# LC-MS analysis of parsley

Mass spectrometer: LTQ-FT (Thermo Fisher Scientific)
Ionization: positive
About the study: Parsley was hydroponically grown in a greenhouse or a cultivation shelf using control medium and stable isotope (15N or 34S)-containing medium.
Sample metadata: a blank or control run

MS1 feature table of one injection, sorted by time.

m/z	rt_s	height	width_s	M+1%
409.292	6137	8.2e3	29	-
616.479	6137	7.0e3	17	-
640.355	6137	6.6e3	121	-
556.297	6137	6.0e3	11	-
504.317	6137	5.5e3	21	-
630.459	6137	4.9e3	17	-
420.223	6137	4.7e3	27	-
762.528	6137	4.7e3	10	-
774.535	6139	8.2e3	96	-
1112.780	6139	8.1e3	21	-
520.312	6139	7.4e3	178	-
727.510	6139	7.1e3	67	-
378.212	6139	6.7e3	82	-
481.241	6139	6.4e3	16	-
519.337	6139	5.3e3	13	-
574.309	6139	4.5e3	13	-
1342.843	6139	4.2e3	10	-
449.942	6142	7.5e3	17	-
1118.873	6142	6.7e3	29	-
940.696	6142	6.5e3	52	-
526.286	6142	5.6e3	50	-
606.386	6142	4.7e3	35	-
920.879	6144	9.9e3	10	-
425.031	6144	9.9e3	29	-
334.873	6144	9.3e3	58	-
356.478	6144	8.4e3	25	-
564.721	6144	7.5e3	92	-
315.738	6144	7.3e3	25	-
700.537	6144	7.2e3	96	-
394.671	6144	6.4e3	10	-
628.479	6144	5.9e3	186	-
534.292	6144	5.8e3	27	-
350.218	6144	5.6e3	14	-
384.348	6144	5.2e3	14	-
502.311	6145	8.1e3	27	-
452.286	6145	6.3e3	27	-
424.305	6145	4.3e3	8	-
598.344	6147	7.7e3	43	-
602.339	6147	7.1e3	48	-
953.298	6147	6.0e3	10	-
